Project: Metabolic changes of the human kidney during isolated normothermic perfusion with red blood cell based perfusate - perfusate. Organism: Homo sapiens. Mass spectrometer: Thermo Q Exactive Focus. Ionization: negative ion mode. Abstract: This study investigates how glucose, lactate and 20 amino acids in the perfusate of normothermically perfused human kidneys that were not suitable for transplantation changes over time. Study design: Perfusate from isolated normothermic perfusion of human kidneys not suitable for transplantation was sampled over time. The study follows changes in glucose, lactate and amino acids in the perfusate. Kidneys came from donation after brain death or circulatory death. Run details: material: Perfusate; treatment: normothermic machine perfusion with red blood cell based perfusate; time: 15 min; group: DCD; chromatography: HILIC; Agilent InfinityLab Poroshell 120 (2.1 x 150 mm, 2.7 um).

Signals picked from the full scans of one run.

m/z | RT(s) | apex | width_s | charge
248.973 | 18 | 3.4e7 | 1 | 1
116.928 | 18 | 1.7e7 | 2 | -
243.899 | 18 | 2.2e6 | 3 | -
117.929 | 18 | 2.0e6 | 2 | 1
121.029 | 18 | 1.9e6 | 1 | -
185.061 | 18 | 1.7e6 | 1 | 1
213.056 | 18 | 1.6e6 | 1 | 1
316.779 | 18 | 1.2e6 | 1 | 1
305.082 | 18 | 1.1e6 | 1 | 1
245.895 | 18 | 7.6e5 | 3 | -
114.934 | 18 | 7.6e5 | 2 | -
229.051 | 18 | 6.6e5 | 1 | 1
151.040 | 18 | 6.1e5 | 1 | 1
118.927 | 18 | 5.1e5 | 2 | -
399.701 | 18 | 3.9e5 | 1 | 1
137.024 | 18 | 3.8e5 | 1 | -
123.902 | 18 | 3.4e5 | 3 | -
197.061 | 18 | 3.4e5 | 1 | -
134.895 | 19 | 8.2e6 | 4 | -
216.854 | 19 | 6.5e6 | 3 | -
136.892 | 19 | 2.3e6 | 4 | -
217.854 | 19 | 1.5e6 | 3 | 1
294.831 | 19 | 1.1e6 | 3 | 1
349.074 | 19 | 9.0e5 | 4 | 1
135.895 | 19 | 8.6e5 | 5 | -
158.939 | 19 | 8.2e5 | 3 | -
201.906 | 19 | 6.9e5 | 2 | -
214.859 | 19 | 6.6e5 | 3 | -
160.935 | 19 | 6.3e5 | 7 | -
234.820 | 19 | 5.6e5 | 2 | -
132.900 | 19 | 4.3e5 | 5 | -
404.014 | 19 | 3.6e5 | 3 | 1
218.852 | 19 | 3.5e5 | 3 | -
105.989 | 19 | 3.0e5 | 2 | -
186.104 | 19 | 2.3e6 | 430 | -
115.007 | 19 | 1.4e6 | 71 | -
147.093 | 19 | 1.1e6 | 71 | 1
149.108 | 19 | 6.0e5 | 13 | 1
146.966 | 19 | 2.3e6 | 8 | -
73.029 | 19 | 1.2e6 | 94 | -
182.093 | 19 | 1.1e6 | 68 | 1
200.119 | 19 | 6.9e5 | 73 | -
213.078 | 19 | 6.4e5 | 75 | -
133.077 | 19 | 4.1e5 | 71 | -
166.054 | 20 | 4.7e5 | 3 | -
172.958 | 20 | 3.3e5 | 86 | -
206.942 | 20 | 3.0e5 | 71 | -
94.981 | 21 | 1.8e6 | 71 | -
166.054 | 23 | 5.2e5 | 15 | 1
195.906 | 23 | 4.2e5 | 70 | -
194.906 | 25 | 2.7e6 | 71 | -
82.030 | 32 | 2.2e6 | 72 | -
166.054 | 38 | 4.6e5 | 8 | -
166.054 | 46 | 4.4e5 | 7 | -
239.067 | 62 | 8.6e5 | 4 | 1
293.179 | 66 | 3.0e5 | 4 | 1
230.997 | 66 | 1.8e6 | 4 | 1
273.080 | 67 | 3.2e5 | 4 | 1
265.148 | 67 | 1.1e6 | 4 | 1
339.200 | 68 | 8.3e5 | 4 | 1
325.184 | 68 | 1.8e6 | 4 | 1
187.007 | 69 | 3.4e6 | 4 | 1
311.168 | 69 | 1.8e6 | 4 | 1
297.153 | 69 | 4.3e5 | 4 | 1
161.987 | 76 | 1.6e6 | 3 | 1
177.128 | 77 | 5.8e5 | 7 | 1
314.078 | 78 | 8.4e5 | 6 | -
112.986 | 78 | 4.0e5 | 91 | -
207.103 | 79 | 7.5e5 | 3 | 1
179.071 | 80 | 5.4e5 | 5 | -
230.997 | 82 | 7.0e5 | 13 | -
224.062 | 83 | 1.5e6 | 8 | -
225.062 | 85 | 1.8e6 | 7 | -
161.987 | 85 | 1.1e6 | 10 | -
313.078 | 86 | 4.3e6 | 9 | -
315.075 | 86 | 5.6e5 | 9 | 1
371.066 | 86 | 5.2e5 | 7 | -
205.160 | 86 | 3.2e5 | 16 | 1
224.563 | 86 | 3.0e5 | 8 | -
241.057 | 87 | 9.8e5 | 13 | -
239.060 | 88 | 1.0e7 | 13 | -
151.040 | 88 | 3.9e6 | 11 | 1
187.007 | 88 | 1.9e6 | 12 | -
327.233 | 88 | 1.8e6 | 5 | 1
240.059 | 88 | 1.3e6 | 13 | 1
305.248 | 88 | 9.2e5 | 5 | 1
230.013 | 88 | 8.7e5 | 5 | 1
163.088 | 88 | 7.6e5 | 72 | 1
149.009 | 88 | 4.9e5 | 8 | -
377.236 | 88 | 3.7e5 | 4 | 1
447.064 | 88 | 3.7e5 | 5 | 1
309.280 | 88 | 3.5e5 | 5 | 1
225.025 | 88 | 3.2e5 | 6 | -
311.295 | 88 | 2.9e5 | 4 | 1
315.058 | 88 | 2.9e5 | 5 | 1
283.264 | 88 | 5.0e7 | 3 | 1
281.248 | 88 | 3.9e7 | 4 | 1
279.233 | 88 | 2.8e7 | 3 | 1
303.233 | 88 | 7.9e6 | 5 | 1
301.217 | 88 | 1.5e6 | 4 | 1
269.248 | 88 | 1.3e6 | 3 | 1
297.047 | 88 | 1.2e6 | 8 | -
373.045 | 88 | 8.5e5 | 4 | 1
379.252 | 88 | 5.6e5 | 3 | 1
109.041 | 88 | 5.5e5 | 72 | -
138.013 | 88 | 5.5e5 | 72 | -
343.285 | 88 | 5.1e5 | 3 | 1
307.264 | 88 | 5.1e5 | 4 | 1
224.027 | 88 | 4.6e5 | 6 | 1
123.056 | 88 | 3.3e5 | 72 | -
255.233 | 88 | 9.8e7 | 3 | 1
165.041 | 88 | 7.5e6 | 9 | 1
223.028 | 88 | 3.4e6 | 7 | -
277.217 | 88 | 3.3e6 | 3 | 1
351.220 | 88 | 8.4e5 | 2 | 1
166.040 | 88 | 7.8e5 | 8 | -
207.103 | 88 | 4.5e5 | 6 | -
267.233 | 88 | 4.4e5 | 4 | 1
318.228 | 88 | 2.9e5 | 3 | 1
253.217 | 89 | 7.1e6 | 3 | 1
299.026 | 89 | 2.0e6 | 4 | -
315.254 | 89 | 1.4e6 | 3 | 1
241.217 | 89 | 1.3e6 | 2 | 1
149.072 | 89 | 8.6e5 | 33 | 1
241.039 | 89 | 6.9e5 | 6 | -
243.899 | 89 | 5.1e5 | 2 | -
301.238 | 89 | 4.2e5 | 3 | 1
300.025 | 89 | 3.6e5 | 4 | -
511.473 | 89 | 3.4e5 | 2 | 1
254.371 | 89 | 1.0e8 | 2 | 1
253.365 | 89 | 2.4e7 | 2 | -
277.144 | 89 | 7.2e6 | 2 | 1
227.202 | 89 | 5.5e6 | 2 | 1
314.392 | 89 | 3.1e6 | 2 | 1
313.386 | 89 | 7.1e5 | 2 | -
510.611 | 89 | 7.0e5 | 2 | 1
350.358 | 89 | 6.3e5 | 2 | 1
327.253 | 89 | 3.6e5 | 3 | 1
182.046 | 89 | 3.5e5 | 5 | -
301.006 | 89 | 3.2e5 | 3 | -
251.352 | 89 | 3.2e5 | 2 | -
171.139 | 89 | 7.4e6 | 4 | 1
199.170 | 89 | 3.2e6 | 2 | 1
252.359 | 89 | 3.0e6 | 2 | -
293.176 | 89 | 1.9e6 | 2 | 1
225.008 | 89 | 1.2e6 | 4 | -
297.243 | 89 | 1.1e6 | 2 | 1
225.186 | 89 | 6.6e5 | 2 | 1
300.376 | 89 | 5.4e5 | 2 | 1
509.749 | 89 | 4.7e5 | 1 | 1
185.155 | 89 | 3.7e5 | 4 | -
299.259 | 89 | 3.7e5 | 2 | 1
271.228 | 89 | 3.6e5 | 2 | 1
213.186 | 89 | 3.2e5 | 2 | -
336.374 | 89 | 3.1e5 | 2 | -
157.123 | 90 | 4.8e6 | 3 | 1
311.223 | 90 | 8.0e5 | 2 | 1
169.123 | 90 | 7.5e5 | 2 | 1
595.494 | 90 | 4.2e5 | 2 | 1
398.486 | 90 | 3.7e5 | 2 | 1
215.165 | 90 | 3.4e5 | 2 | -
593.478 | 90 | 3.3e5 | 2 | 1
143.062 | 90 | 3.1e5 | 3 | -
269.212 | 90 | 3.0e5 | 2 | -
187.134 | 90 | 2.5e6 | 3 | 1
129.056 | 90 | 1.4e6 | 5 | 1
416.156 | 90 | 4.4e5 | 3 | 1
167.020 | 90 | 3.2e5 | 4 | -
348.095 | 90 | 3.2e5 | 15 | -
185.118 | 90 | 2.9e5 | 4 | -
353.160 | 90 | 3.3e6 | 5 | 1
286.078 | 90 | 2.1e6 | 14 | -
166.054 | 91 | 1.2e6 | 15 | -
166.984 | 91 | 3.1e5 | 16 | -
346.099 | 92 | 5.1e6 | 15 | 1
141.017 | 94 | 7.5e6 | 18 | -
132.868 | 94 | 6.0e5 | 25 | -
155.874 | 94 | 5.6e5 | 15 | -
84.009 | 94 | 4.8e5 | 14 | -
123.902 | 94 | 3.2e5 | 12 | -
157.872 | 94 | 3.1e5 | 14 | -
133.051 | 94 | 2.9e5 | 15 | -
134.865 | 94 | 3.7e5 | 23 | -
142.020 | 95 | 2.9e5 | 18 | -
143.108 | 97 | 1.5e8 | 5 | 1
353.160 | 97 | 4.2e6 | 5 | 1
203.129 | 97 | 1.2e6 | 6 | 1
225.111 | 97 | 9.4e5 | 3 | 1
416.156 | 97 | 4.1e5 | 3 | 1
157.087 | 97 | 3.1e5 | 7 | 1
141.092 | 97 | 1.4e6 | 5 | 1
159.102 | 98 | 2.0e7 | 7 | 1
89.024 | 100 | 4.8e5 | 32 | -
120.038 | 100 | 5.3e5 | 33 | -
158.939 | 101 | 6.4e5 | 27 | -
146.966 | 102 | 2.2e6 | 24 | -
243.899 | 103 | 1.3e6 | 5 | -
245.895 | 103 | 4.8e5 | 5 | -
216.880 | 105 | 5.0e5 | 6 | -
189.861 | 106 | 5.3e5 | 7 | -
191.858 | 106 | 3.9e5 | 7 | -
134.895 | 111 | 1.6e7 | 8 | -
136.892 | 111 | 4.5e6 | 8 | -
135.895 | 111 | 1.6e6 | 8 | -
132.900 | 111 | 8.9e5 | 8 | -
137.892 | 111 | 3.5e5 | 8 | -
117.004 | 114 | 4.5e5 | 384 | -
115.007 | 114 | 1.3e6 | 266 | -
182.093 | 115 | 6.3e5 | 15 | 1
130.944 | 115 | 2.2e6 | 7 | -
172.958 | 115 | 3.3e5 | 7 | -
115.921 | 116 | 3.3e6 | 8 | 1
132.923 | 116 | 4.6e5 | 7 | -
118.927 | 117 | 3.8e5 | 8 | -
239.096 | 118 | 1.9e6 | 6 | 1
155.002 | 118 | 4.8e6 | 7 | 1
116.928 | 118 | 1.3e7 | 8 | -
117.929 | 118 | 1.6e6 | 8 | -
339.199 | 119 | 3.1e5 | 7 | -
114.934 | 119 | 5.9e5 | 8 | -
111.020 | 119 | 5.3e5 | 8 | -
121.031 | 119 | 4.4e5 | 7 | -
156.996 | 120 | 1.7e6 | 4 | 1
303.233 | 120 | 1.3e6 | 3 | 1
311.168 | 120 | 5.1e5 | 7 | 1
265.148 | 120 | 2.9e5 | 7 | -
281.248 | 120 | 1.0e7 | 3 | 1
325.184 | 120 | 4.9e5 | 7 | -
377.236 | 120 | 4.9e5 | 3 | 1
317.225 | 120 | 4.8e5 | 2 | 1
224.062 | 120 | 4.6e5 | 3 | 2
327.233 | 120 | 3.5e5 | 2 | 1
345.281 | 120 | 3.3e5 | 3 | 1
311.295 | 120 | 2.9e5 | 3 | 1
283.264 | 120 | 2.6e7 | 3 | 1
279.233 | 120 | 5.1e6 | 3 | 1
379.252 | 120 | 1.2e6 | 3 | 1
319.241 | 120 | 1.0e6 | 2 | 1
253.217 | 121 | 3.0e6 | 2 | 1
87.009 | 121 | 2.8e6 | 8 | 1
351.220 | 121 | 2.4e6 | 2 | 1
269.248 | 121 | 1.0e6 | 2 | 1
315.254 | 121 | 6.2e5 | 2 | 1
277.217 | 121 | 5.8e5 | 3 | 1
267.233 | 121 | 3.0e5 | 2 | 1
255.233 | 121 | 5.3e7 | 2 | 1
241.217 | 121 | 1.8e6 | 2 | 1
165.019 | 121 | 1.3e6 | 34 | -
151.051 | 121 | 1.3e6 | 3 | 1
291.209 | 121 | 1.1e6 | 2 | 1
350.359 | 121 | 1.0e6 | 2 | 1
130.957 | 121 | 9.2e5 | 8 | -
94.981 | 121 | 8.9e5 | 8 | -
252.359 | 121 | 8.2e5 | 2 | -
314.392 | 121 | 7.9e5 | 2 | 1
80.917 | 121 | 6.7e5 | 8 | -
78.919 | 121 | 6.0e5 | 8 | -
399.348 | 121 | 4.1e5 | 3 | 1
132.954 | 121 | 3.7e5 | 8 | -
254.371 | 121 | 2.8e7 | 2 | 1
253.365 | 121 | 6.1e6 | 2 | -
227.202 | 121 | 3.8e6 | 2 | 1
119.947 | 121 | 6.2e5 | 17 | -
290.348 | 121 | 3.9e5 | 2 | 1
322.055 | 122 | 3.9e6 | 9 | 1
92.928 | 122 | 1.5e6 | 10 | -
94.925 | 122 | 1.0e6 | 11 | -
277.144 | 122 | 1.4e6 | 2 | 1
199.170 | 122 | 1.2e6 | 3 | 1
380.013 | 122 | 4.2e5 | 5 | -
297.243 | 122 | 3.1e5 | 3 | 1
171.139 | 123 | 3.3e6 | 3 | 1
143.154 | 123 | 7.6e5 | 2 | -
157.123 | 123 | 5.6e6 | 3 | 1
293.176 | 123 | 6.1e5 | 4 | 1
248.973 | 123 | 2.9e5 | 24 | -
129.056 | 124 | 1.8e6 | 5 | 1
169.123 | 124 | 4.9e5 | 4 | -
143.108 | 124 | 5.8e8 | 4 | 1
212.075 | 124 | 6.6e6 | 100 | -
287.223 | 124 | 3.9e6 | 3 | 1
203.129 | 124 | 3.5e6 | 4 | 1
225.111 | 124 | 1.9e6 | 4 | 1
309.204 | 124 | 1.0e6 | 3 | 1
201.066 | 124 | 3.9e5 | 5 | -
330.919 | 124 | 3.6e5 | 15 | -
129.092 | 128 | 6.5e5 | 9 | -
194.906 | 129 | 2.4e6 | 50 | -
141.092 | 131 | 3.8e6 | 11 | 1
160.106 | 131 | 1.1e6 | 7 | 1
195.906 | 133 | 3.4e5 | 49 | -
187.134 | 135 | 8.1e5 | 17 | 1
160.106 | 138 | 9.3e5 | 6 | -
115.076 | 138 | 1.7e6 | 21 | -
160.106 | 143 | 9.2e5 | 2 | -
134.865 | 150 | 4.9e5 | 70 | -
160.106 | 151 | 9.2e5 | 9 | -
391.134 | 157 | 4.2e5 | 46 | -
353.160 | 160 | 5.0e6 | 45 | 1
389.137 | 160 | 1.4e6 | 31 | -
160.106 | 160 | 1.1e6 | 16 | -
195.079 | 162 | 3.8e5 | 36 | -
171.008 | 176 | 2.0e6 | 14 | -
279.039 | 181 | 8.2e5 | 23 | 1
349.110 | 181 | 3.4e5 | 27 | 1
121.029 | 182 | 4.4e5 | 32 | -
151.026 | 189 | 5.0e6 | 28 | 1
135.031 | 191 | 2.3e7 | 28 | -
171.008 | 191 | 6.2e6 | 28 | 1
92.025 | 191 | 2.9e5 | 26 | -
136.034 | 193 | 1.1e6 | 27 | 1
208.935 | 200 | 5.1e5 | 55 | -
330.919 | 200 | 4.0e5 | 42 | 1
140.976 | 201 | 2.5e6 | 38 | -
142.973 | 201 | 2.5e6 | 40 | -
144.970 | 201 | 8.4e5 | 38 | -
87.973 | 201 | 8.4e5 | 42 | -
195.976 | 201 | 1.4e6 | 34 | -
193.979 | 201 | 1.1e6 | 34 | -
125.946 | 201 | 4.6e5 | 38 | -
123.949 | 202 | 4.4e5 | 39 | -
72.943 | 202 | 1.1e6 | 48 | -
89.970 | 203 | 6.5e5 | 41 | -
185.022 | 203 | 4.1e5 | 30 | -
197.973 | 203 | 7.4e5 | 33 | -
252.941 | 203 | 4.6e5 | 51 | -
70.946 | 204 | 1.4e6 | 46 | -
198.954 | 204 | 3.9e5 | 45 | -
158.939 | 208 | 9.1e5 | 59 | 1
369.155 | 211 | 1.2e6 | 72 | -
162.842 | 211 | 6.4e5 | 94 | -
166.835 | 211 | 3.1e5 | 88 | -
164.839 | 212 | 6.5e5 | 91 | -
220.971 | 213 | 6.2e5 | 63 | -
238.913 | 214 | 3.3e5 | 48 | -
98.967 | 215 | 4.7e5 | 118 | -
405.132 | 215 | 4.1e5 | 23 | -
148.028 | 216 | 6.1e6 | 34 | 1
96.970 | 216 | 1.3e6 | 127 | -
174.964 | 216 | 6.7e5 | 12 | -
159.939 | 216 | 4.7e5 | 107 | -
160.935 | 218 | 1.7e6 | 109 | -
165.019 | 219 | 1.1e6 | 38 | -
135.971 | 219 | 4.0e5 | 364 | -
146.046 | 219 | 3.9e5 | 73 | -
131.071 | 224 | 2.2e6 | 23 | -
132.900 | 233 | 1.0e6 | 53 | -
134.895 | 234 | 1.7e7 | 92 | -
136.892 | 234 | 4.8e6 | 56 | -
135.895 | 234 | 1.8e6 | 55 | -
137.892 | 234 | 4.5e5 | 46 | -
175.047 | 239 | 5.0e5 | 32 | -
112.052 | 240 | 1.9e7 | 33 | 1
119.947 | 240 | 4.9e5 | 66 | -
146.966 | 245 | 2.7e6 | 180 | -
178.051 | 256 | 1.9e6 | 54 | -
267.073 | 294 | 1.6e6 | 47 | 1
194.906 | 294 | 9.3e5 | 201 | -
135.895 | 309 | 3.8e5 | 5 | -
158.072 | 318 | 9.2e5 | 450 | -
89.002 | 321 | 3.0e5 | 8 | -
161.913 | 324 | 3.6e5 | 122 | -
89.047 | 324 | 2.9e5 | 2 | -
188.045 | 326 | 1.4e6 | 39 | -
92.034 | 327 | 1.3e6 | 19 | -
89.001 | 327 | 3.0e5 | 2 | -
115.021 | 327 | 3.0e5 | 43 | -
187.042 | 328 | 2.2e7 | 41 | -
186.045 | 328 | 5.4e6 | 40 | -
179.056 | 328 | 3.8e6 | 42 | -
190.052 | 328 | 5.2e5 | 37 | -
214.135 | 328 | 3.5e5 | 418 | -
89.046 | 328 | 3.1e5 | 1 | -
288.986 | 328 | 2.9e5 | 40 | -
185.012 | 329 | 3.9e5 | 52 | -
89.024 | 330 | 1.0e8 | 48 | 1
92.034 | 330 | 1.5e6 | 3 | -
135.895 | 330 | 3.7e5 | 75 | -
188.949 | 330 | 3.1e5 | 44 | -
146.983 | 332 | 4.9e5 | 66 | -
89.046 | 332 | 3.3e5 | 3 | -
201.038 | 332 | 2.0e6 | 41 | -
171.027 | 332 | 1.1e6 | 68 | -
376.110 | 332 | 4.7e5 | 52 | -
89.002 | 334 | 3.1e5 | 1 | -
92.034 | 336 | 1.4e6 | 13 | -
89.001 | 336 | 3.2e5 | 2 | -
89.047 | 336 | 3.1e5 | 5 | -
269.088 | 339 | 6.6e5 | 57 | -
89.002 | 339 | 3.1e5 | 2 | -
92.034 | 344 | 1.1e6 | 23 | -
277.073 | 355 | 4.0e5 | 68 | -
374.066 | 359 | 3.2e5 | 37 | -
311.071 | 362 | 5.4e5 | 37 | -
115.007 | 382 | 1.1e6 | 74 | -
326.099 | 384 | 3.0e5 | 35 | -
263.104 | 390 | 1.2e6 | 42 | -
103.040 | 405 | 1.2e6 | 42 | -
243.899 | 413 | 5.4e5 | 131 | -
115.007 | 444 | 9.2e5 | 10 | -
